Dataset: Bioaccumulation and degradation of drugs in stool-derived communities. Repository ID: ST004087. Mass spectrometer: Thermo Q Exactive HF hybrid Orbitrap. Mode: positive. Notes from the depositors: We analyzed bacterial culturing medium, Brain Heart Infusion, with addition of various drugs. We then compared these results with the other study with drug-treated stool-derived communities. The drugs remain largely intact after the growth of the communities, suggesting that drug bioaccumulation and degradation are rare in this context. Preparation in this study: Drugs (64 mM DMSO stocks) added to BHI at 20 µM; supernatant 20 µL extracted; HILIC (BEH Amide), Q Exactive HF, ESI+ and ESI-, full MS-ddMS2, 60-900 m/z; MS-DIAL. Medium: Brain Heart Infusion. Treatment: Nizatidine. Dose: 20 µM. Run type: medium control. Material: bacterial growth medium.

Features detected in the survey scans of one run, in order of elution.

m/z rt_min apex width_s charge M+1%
368.159 1.01 5.6e5 8 - -
449.216 1.01 5.6e5 9 - -
345.038 1.01 5.2e5 5 - -
265.118 1.01 5.1e5 11 - -
455.123 1.01 4.8e5 6 - -
470.170 1.01 4.1e5 3 - -
374.229 1.01 4.1e5 19 - -
127.087 1.01 3.9e5 11 - -
401.276 1.01 3.8e5 4 - -
169.080 1.02 2.8e6 6 - -
154.990 1.02 1.8e6 8 - -
205.064 1.02 1.1e6 9 - -
265.191 1.02 1.1e6 4 - -
269.150 1.02 9.0e5 6 - -
257.007 1.02 6.5e5 4 - -
164.074 1.02 6.0e5 4 - -
268.118 1.02 4.8e5 8 - -
257.150 1.02 2.7e6 9 1 14
129.102 1.02 2.3e6 6 - -
194.154 1.02 1.8e6 68 - -
398.065 1.02 1.6e6 5 1 23
200.092 1.02 1.4e6 8 - -
456.319 1.02 1.2e6 6 1 24
386.065 1.02 9.2e5 4 - -
212.128 1.02 8.4e5 8 - -
120.066 1.02 5.9e5 65 - -
375.261 1.02 5.3e5 5 - -
362.192 1.02 4.1e5 6 - -
253.011 1.02 4.0e5 5 - -
140.071 1.03 2.4e6 16 - -
125.043 1.03 2.4e6 6 - -
231.134 1.03 1.8e6 7 1 10
184.097 1.03 1.3e6 5 - -
215.122 1.03 1.2e6 6 - -
289.176 1.03 8.7e5 12 - -
165.102 1.03 6.6e5 22 - -
273.017 1.03 5.9e5 3 - -
173.092 1.03 5.5e5 6 - -
256.010 1.03 4.3e5 6 - -
161.092 1.03 4.1e5 3 - -
263.106 1.03 3.7e5 10 - -
472.314 1.03 3.7e5 8 - -
309.065 1.03 3.5e5 6 - -
277.119 1.03 2.0e6 5 1 17
449.237 1.03 2.0e6 7 1 21
259.108 1.03 1.3e6 6 - -
223.108 1.03 5.4e5 6 - -
473.261 1.03 4.5e5 12 - -
390.203 1.03 3.8e5 8 - -
277.086 1.03 3.7e5 6 - -
239.101 1.03 3.7e5 8 - -
197.092 1.04 3.2e6 10 - -
146.118 1.04 2.7e6 4 1 7
352.185 1.04 2.0e6 8 1 19
345.166 1.04 1.0e6 6 - -
188.092 1.04 7.3e5 4 - -
216.143 1.04 6.1e5 9 - -
245.150 1.05 2.4e6 8 1 12
139.050 1.05 1.5e6 4 - -
103.131 1.05 8.0e5 24 - -
465.107 1.05 6.4e5 3 - -
228.087 1.05 6.2e5 7 - -
154.050 1.05 6.2e5 6 - -
465.212 1.05 5.5e5 6 - -
299.160 1.05 5.1e5 9 - -
205.097 1.05 4.6e5 5 - -
142.086 1.05 3.5e5 10 - -
274.176 1.05 6.5e5 12 - -
333.202 1.05 3.9e5 6 - -
236.101 1.06 9.3e5 5 - -
171.149 1.06 8.0e5 95 - -
217.118 1.06 6.5e5 8 - -
283.129 1.06 4.9e5 7 - -
197.038 1.06 4.3e5 9 - -
522.165 1.06 3.6e5 4 - -
440.215 1.07 1.5e6 5 1 21
249.085 1.07 1.3e6 2 - -
217.134 1.07 3.7e5 11 - -
296.160 1.07 3.5e5 17 - -
322.049 1.07 3.8e6 5 1 15
453.199 1.07 3.3e6 3 1 23
507.118 1.07 1.6e6 3 1 24
158.129 1.07 6.7e5 7 - -
268.073 1.07 5.1e5 6 - -
281.022 1.07 4.2e5 4 - -
472.187 1.07 3.6e5 5 - -
163.123 1.09 3.3e6 8 1 11
261.091 1.09 3.1e6 4 1 12
186.124 1.09 2.1e6 7 - -
363.075 1.09 8.8e5 4 - -
229.064 1.09 7.7e5 6 - -
541.106 1.09 7.1e5 4 - -
222.080 1.09 5.7e5 8 - -
240.134 1.09 4.9e5 9 - -
320.054 1.09 3.7e5 5 - -
198.075 1.09 3.5e5 14 - -
229.133 1.09 3.1e6 16 - -
356.037 1.09 6.0e5 6 - -
138.092 1.10 8.9e5 12 - -
232.083 1.10 6.5e5 10 - -
